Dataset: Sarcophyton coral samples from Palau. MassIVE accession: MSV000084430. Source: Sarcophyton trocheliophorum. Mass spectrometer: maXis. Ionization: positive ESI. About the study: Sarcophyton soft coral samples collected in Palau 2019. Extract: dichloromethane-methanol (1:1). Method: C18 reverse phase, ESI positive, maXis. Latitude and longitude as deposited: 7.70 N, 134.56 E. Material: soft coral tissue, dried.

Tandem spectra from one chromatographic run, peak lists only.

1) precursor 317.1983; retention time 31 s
strong (>30%): 105.0382 107.0533 109.0331 119.0549 121.0698 131.0572 133.0731 135.0516 143.0579 145.0737 149.0695 157.0747 159.0906 161.0708 169.0763 171.0930 173.0728 175.0885

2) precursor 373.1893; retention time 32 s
strong (>30%): 373.1880
medium (5-30%): 119.0561 175.0522 355.1760 371.1741
weak (<5%): 97.0323 105.0368 107.0164 109.0334 121.0719 131.0566 133.0741 151.0862 173.0708 185.0755 201.1075 215.0377 229.9009

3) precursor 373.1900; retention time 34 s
strong (>30%): 373.1889
medium (5-30%): 105.0378 119.0562 135.0529 143.0576 249.1251 325.1236 355.1746 355.9497 356.1805 356.2490 371.1719
weak (<5%): 145.0786 147.0493 149.0341 171.0930 175.0884 345.1991

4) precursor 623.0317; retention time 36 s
strong (>30%): 477.9842 540.0033 623.0305
medium (5-30%): 289.9308 331.9432 351.9484 393.9621 413.9706 415.9652 455.9832 457.9792 475.9893 541.0063 558.0146
weak (<5%): 329.9465 353.9454 373.9553 478.9833

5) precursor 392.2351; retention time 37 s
strong (>30%): 346.1906
medium (5-30%): 107.0539 119.0559 143.0587 147.0540 157.0751 161.0343 161.0714 162.0421 175.0516 183.0936 241.1050 332.2102 347.1906 360.2102 390.1875 390.2589 392.2305

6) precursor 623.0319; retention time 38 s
strong (>30%): 540.0037 623.0319
medium (5-30%): 289.9293 331.9422 351.9499 393.9624 413.9699 415.9662 455.9827 475.9897 477.9849 541.0058 558.0147
weak (<5%): 353.9454 395.9587 457.9777

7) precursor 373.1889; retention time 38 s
strong (>30%): 371.1727 373.1891
medium (5-30%): 355.1760
weak (<5%): 109.0318 119.0558 121.0342 131.0584 133.0715 159.0901 163.0523 169.0758 173.1086 177.0697 183.0960 197.1112 211.1270 314.1989 344.2538

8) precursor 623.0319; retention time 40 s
strong (>30%): 477.9835 540.0035 558.0150 623.0317
medium (5-30%): 289.9288 331.9421 351.9485 393.9615 413.9697 415.9659 455.9825 457.9773 475.9885 541.0067
weak (<5%): 290.9118 291.9256 333.9390 353.9451

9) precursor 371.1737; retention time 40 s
strong (>30%): 371.1742
medium (5-30%): 93.0378 95.0515 121.0734 133.0712 143.0584 147.0894 151.0488 159.0919 297.9788 331.9439 353.1649 355.1764 356.2177
weak (<5%): 107.0152 107.0521 213.1050 247.9152

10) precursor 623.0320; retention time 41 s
strong (>30%): 477.9846 540.0039 623.0319
medium (5-30%): 289.9293 331.9423 351.9505 393.9618 413.9691 415.9650 455.9809 475.9891 541.0078 558.0141
weak (<5%): 290.9131 353.9450 457.9769

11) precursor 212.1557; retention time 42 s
strong (>30%): 152.1172 170.1297 212.1558
medium (5-30%): 79.0173 84.9232 91.0209 126.0991 153.1192 169.0760 194.1448
weak (<5%): 70.0251 93.0346 96.0486 107.0552 131.0558 181.0761

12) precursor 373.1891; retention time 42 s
strong (>30%): 373.1892
medium (5-30%): 355.1758 371.1740
weak (<5%): 93.0354 105.0382 125.0664 133.0741 145.0737 147.0547 164.0501 165.0518 173.1096 191.0830 211.0932 247.9129 301.1625 311.1552 354.1721

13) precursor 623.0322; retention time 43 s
strong (>30%): 477.9849 540.0038 623.0316
medium (5-30%): 289.9294 331.9424 351.9504 393.9622 413.9684 415.9659 455.9827 475.9893 541.0059 558.0145
weak (<5%): 287.9343 291.9248 373.9549 457.9781 559.0192

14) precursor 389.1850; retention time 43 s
strong (>30%): 389.1847
medium (5-30%): 357.1541 359.1823 371.1751 387.1683
weak (<5%): 145.0736 149.0712 161.0699 169.0806 175.0868 187.0919 195.0940 197.1106 207.0827 233.0934 341.1645 372.1824 373.1794

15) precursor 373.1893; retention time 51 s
strong (>30%): 371.1733 373.1880
medium (5-30%): 105.0384 107.0528 123.0502 131.0563 133.0714 149.0698 157.0739 159.0901 161.0701 175.0845 331.2182 355.1748
weak (<5%): 173.1068 247.9188 271.9162 371.2151

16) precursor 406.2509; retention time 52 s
strong (>30%): 105.0384 117.0387 133.0736 165.0663 171.0912 173.0711 175.0864 341.1607 345.2414 357.1563 359.2239 360.2442 373.1526 387.1718 389.1853 404.1666 404.2654 406.2563

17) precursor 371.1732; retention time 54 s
strong (>30%): 371.1735
medium (5-30%): 157.0759 171.0928 297.9791
weak (<5%): 105.0378 119.0578 120.9472 124.9597 135.0526 145.0742 147.0534 149.0699 163.0841 173.0741 175.0867 251.9029 325.1640 369.1665

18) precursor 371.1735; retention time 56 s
strong (>30%): 371.1731
medium (5-30%): 58.0264 111.0117 117.0391 118.9498 119.0562 131.0574 135.0533 145.0756 147.0902 149.0695 157.0747 173.0714 175.0869 187.0915 355.1801 356.2515 369.1920

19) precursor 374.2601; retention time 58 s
strong (>30%): 374.2592
medium (5-30%): 93.0369 95.0519 109.0326 119.0568 121.0702 133.0702 145.0738 159.0892 163.0489 166.0634 169.0754 173.0731 177.0686 185.1093 223.1289 356.2502 372.1767

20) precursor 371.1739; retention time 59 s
strong (>30%): 371.1732
medium (5-30%): 97.0304 163.0878 166.0617 177.0690 355.1816
weak (<5%): 58.0282 79.0168 81.0333 107.0517 109.0348 119.0555 149.0718 171.0937 173.0722 203.0847 213.1067 343.1790

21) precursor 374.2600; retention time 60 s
strong (>30%): 374.2607
medium (5-30%): 100.9367 109.0310 149.0310 159.0565 161.0728 162.0780 163.0502 171.0927 173.0717 177.0652 189.0704 213.1063 225.1075 229.1029 359.1744 371.1717 372.1806

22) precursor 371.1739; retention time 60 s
strong (>30%): 371.1728
medium (5-30%): 105.0386 133.0722 177.0666 313.9314
weak (<5%): 107.0549 131.0583 135.0504 137.0657 155.0597 159.0896 161.0694 189.0250 247.9110 297.9846 341.1631 353.1577 355.1814

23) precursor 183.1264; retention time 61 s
strong (>30%): 72.0424
medium (5-30%): 73.0473 84.9253 97.9355 100.8987 113.9317 158.9447 176.9582
weak (<5%): 118.9101 119.0592 122.9194 126.9322 167.0660

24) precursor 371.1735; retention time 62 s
strong (>30%): 371.1742
medium (5-30%): 91.0205 119.0540 135.0528 145.0744 161.0740 213.1052 247.9180 354.1708 355.1766 369.1606
weak (<5%): 175.0583 191.0835 263.0488 270.9541 288.9688 339.1443 341.1662

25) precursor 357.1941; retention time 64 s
strong (>30%): 357.1927
medium (5-30%): 95.0498 97.0334 142.0499 145.0745 151.0830 155.0581 157.0776 158.0863 161.0710 169.0796 171.0909 173.1087 213.1061 215.0887 237.0642 313.1343 355.1765

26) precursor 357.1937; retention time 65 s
strong (>30%): 357.1930
medium (5-30%): 91.0209 105.0365 131.0540 135.0864 157.0753 159.0905 171.0928 183.0934 185.1149 203.0526 339.1851 341.1958 355.1764
weak (<5%): 109.0369 163.0497 197.1147 218.1388

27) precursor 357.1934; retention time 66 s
strong (>30%): 357.1947
medium (5-30%): 109.0356 119.0549 133.0732 147.0490 147.0919 149.0678 153.0287 157.0738 169.0759 255.1547 339.1808 355.1819
weak (<5%): 91.0196 171.0986 187.0849 211.0948 272.1210

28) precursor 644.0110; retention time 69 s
strong (>30%): 325.2029
medium (5-30%): 291.1433 326.2038 327.1827 327.2191 328.2213 338.9920 339.1843 341.1961 343.2124 345.2412 391.0676 441.1277 602.0176 603.0341 622.0253 623.0349 644.0109

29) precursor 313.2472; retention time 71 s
strong (>30%): 152.1171 170.1297 212.1555 254.1953 313.2468
medium (5-30%): 93.0349 140.1162 145.0741 153.1014 153.1202 157.0745 163.0499 195.1273 198.1401 213.1606 236.1823 253.2108 296.2195

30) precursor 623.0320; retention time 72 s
strong (>30%): 477.9853 540.0034 623.0314
medium (5-30%): 289.9290 331.9428 351.9504 393.9619 413.9692 415.9653 455.9814 457.9800 475.9893 541.0067 558.0151
weak (<5%): 291.9261 559.0174
